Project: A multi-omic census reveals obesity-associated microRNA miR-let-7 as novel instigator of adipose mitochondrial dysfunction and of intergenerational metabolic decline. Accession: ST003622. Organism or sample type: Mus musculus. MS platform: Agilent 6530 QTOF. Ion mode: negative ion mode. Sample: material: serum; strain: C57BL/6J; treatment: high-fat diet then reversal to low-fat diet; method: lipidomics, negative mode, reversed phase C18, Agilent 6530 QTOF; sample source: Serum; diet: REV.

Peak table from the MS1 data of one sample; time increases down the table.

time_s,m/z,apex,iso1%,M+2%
342,798.527,2.5e3,53,-
342,647.451,1.2e3,-,-
343,747.808,1.4e3,-,-
343,335.032,1.3e3,-,-
343,877.614,1.2e3,-,-
343,297.081,1.2e3,-,-
343,373.011,1.2e3,-,-
343,986.516,1.1e3,-,-
343,397.229,1.1e3,-,-
343,858.541,1.7e3,-,-
343,388.027,1.2e3,-,-
344,910.520,2.9e3,61,-
344,752.527,2.8e3,44,19
344,179.056,2.0e3,-,-
344,886.542,1.4e3,-,-
344,876.606,2.2e3,-,-
344,778.594,1.9e3,49,-
344,101.003,1.9e3,-,-
344,341.114,1.6e3,-,-
344,834.528,1.3e3,-,-
344,886.527,1.3e3,-,-
344,782.531,1.1e3,-,-
345,1090.617,2.3e3,66,-
345,572.478,1.6e3,-,-
345,934.613,1.4e3,-,-
345,626.534,3.4e3,-,-
345,1084.600,2.0e3,59,-
345,582.508,1.7e3,-,-
345,788.612,1.5e3,54,-
345,253.032,1.3e3,-,-
345,650.497,1.3e3,49,-
345,1166.600,1.2e3,64,39
346,1003.600,2.1e3,-,-
346,912.571,1.2e3,-,-
346,221.005,1.2e3,-,-
346,176.056,1.1e3,-,-
347,806.531,2.2e3,37,-
347,627.536,1.7e3,36,-
347,449.148,1.2e3,-,-
347,236.969,1.8e3,-,-
348,752.572,1.7e3,-,-
349,217.121,2.0e3,-,-
349,221.010,1.2e3,-,-
349,240.972,1.1e3,-,-
349,156.027,1.1e3,-,-
349,511.349,1.8e3,-,-
350,653.467,2.4e3,44,-
350,807.541,1.1e3,-,-
350,904.627,2.9e3,60,29
350,292.032,2.0e3,-,-
350,812.623,1.5e3,-,-
350,584.508,1.4e3,51,-
351,171.129,1.4e3,-,-
352,1654.200,3.3e3,109,64
352,1678.200,2.7e3,115,67
352,752.597,1.9e3,-,-
352,353.211,1.2e3,-,-
352,878.598,1.2e3,-,-
352,946.582,1.1e3,64,-
353,135.029,1.4e3,-,-
354,831.546,2.5e3,-,-
354,795.572,3.0e3,-,-
354,236.973,1.4e3,-,-
354,856.575,1.1e3,-,-
355,171.133,1.7e3,-,-
355,593.438,1.1e3,-,-
355,1026.596,2.5e3,58,-
355,217.121,1.9e3,-,-
355,752.583,1.3e3,-,-
356,155.001,2.4e3,-,-
356,219.004,1.3e3,-,-
357,817.637,2.6e3,-,-
357,150.998,1.2e3,-,-
358,197.048,2.1e3,-,-
358,456.994,1.3e3,-,-
358,1108.600,1.3e3,62,-
358,736.526,1.3e3,-,-
358,831.554,1.2e3,-,-
359,489.392,3.4e3,37,-
359,778.616,3.2e3,53,-
359,203.028,1.6e3,-,-
359,294.176,1.3e3,-,-
359,918.622,3.5e3,63,-
359,838.638,2.8e3,59,-
359,1114.615,1.6e3,69,-
359,335.217,1.5e3,-,-
359,297.083,1.4e3,-,-
360,223.140,1.9e3,-,-
360,253.032,1.6e3,-,-
360,1090.615,1.3e3,-,-
360,772.619,2.6e3,-,-
360,305.217,2.5e3,-,-
360,906.558,1.9e3,61,-
360,983.016,1.2e3,-,-
360,988.553,1.2e3,70,-
360,740.599,1.2e3,-,-
361,902.598,2.6e3,50,32
361,269.091,2.0e3,-,-
361,977.626,1.8e3,-,-
361,225.009,1.5e3,-,-
361,897.623,1.3e3,-,-
361,840.596,1.1e3,-,-
361,467.409,1.2e3,-,-
361,984.606,1.1e3,53,-
362,925.653,1.9e3,-,-
362,369.299,2.7e3,33,-
362,976.623,2.6e3,-,-
362,906.547,1.8e3,-,-
362,773.631,1.4e3,-,-
362,294.180,1.3e3,-,-
362,221.003,1.1e3,-,-
363,637.467,2.0e3,35,-
363,225.004,2.1e3,-,-
363,300.008,1.7e3,-,-
363,767.846,1.5e3,-,-
363,854.600,1.3e3,-,-
364,760.527,2.6e3,47,-
364,878.565,1.4e3,63,-
364,770.601,2.2e3,55,-
364,762.536,1.5e3,-,-
364,1006.537,1.4e3,58,-
364,381.296,1.1e3,-,-
365,924.579,1.3e3,-,-
365,1012.554,3.1e3,52,25
365,113.071,2.0e3,-,-
365,826.635,1.9e3,61,-
365,642.566,1.8e3,45,-
365,294.177,1.4e3,-,-
365,856.613,1.3e3,-,-
366,796.585,2.0e3,59,-
366,309.175,1.9e3,-,-
366,1189.757,1.5e3,-,-
366,1117.636,1.5e3,-,-
366,1192.619,1.2e3,72,-
366,582.541,1.2e3,49,-
366,1110.616,1.5e3,61,-
366,1198.631,1.2e3,64,-
366,782.536,1.2e3,-,-
367,1028.610,2.1e3,70,-
367,227.199,1.9e3,-,-
367,798.640,1.7e3,53,-
367,393.370,1.5e3,-,-
367,854.618,1.5e3,-,-
367,447.034,1.1e3,-,-
367,1116.631,2.3e3,-,-
367,284.266,1.4e3,-,-
367,388.031,1.2e3,-,-
368,701.530,2.2e3,-,-
368,798.631,1.4e3,64,-
368,217.122,2.1e3,-,-
368,150.998,1.8e3,-,-
368,195.084,1.5e3,-,-
369,475.403,3.2e3,-,-
369,925.659,1.9e3,-,-
369,610.536,1.1e3,-,-
369,320.998,1.1e3,-,-
369,288.017,1.9e3,-,-
369,223.139,1.8e3,-,-
369,817.576,1.5e3,-,-
369,940.627,1.5e3,66,-
370,565.445,2.5e3,47,-
370,702.541,2.9e3,57,-
370,195.081,1.5e3,-,-
370,138.020,1.2e3,-,-
371,793.558,3.1e3,-,-
371,225.011,1.7e3,-,-
371,774.563,1.3e3,-,-
371,203.030,1.6e3,-,-
371,595.538,1.5e3,-,-
372,352.212,2.0e3,-,-
372,824.574,1.3e3,56,-
372,254.219,1.1e3,-,-
372,283.031,2.3e3,-,-
372,876.619,2.2e3,50,-
373,906.624,1.9e3,-,-
373,172.029,1.8e3,-,-
373,1168.618,1.7e3,-,-
373,850.602,1.6e3,-,-
373,353.207,1.4e3,-,-
373,882.622,3.2e3,-,-
373,772.584,3.0e3,61,-
373,822.582,2.6e3,-,-
373,1093.635,1.9e3,-,-
374,1004.611,2.8e3,58,-
374,832.600,1.9e3,-,-
374,269.092,1.9e3,-,-
374,511.349,1.7e3,-,-
374,365.263,1.5e3,-,-
374,1087.620,1.3e3,46,-
374,1634.230,1.3e3,85,-
374,901.604,1.2e3,-,-
374,852.614,1.5e3,-,-
374,907.633,1.3e3,-,-
375,769.560,2.9e3,39,-
375,883.625,2.0e3,-,-
375,850.586,1.6e3,-,-
375,823.584,1.3e3,-,-
375,828.646,1.2e3,66,-
375,667.513,1.1e3,-,-
375,969.610,3.3e3,61,27
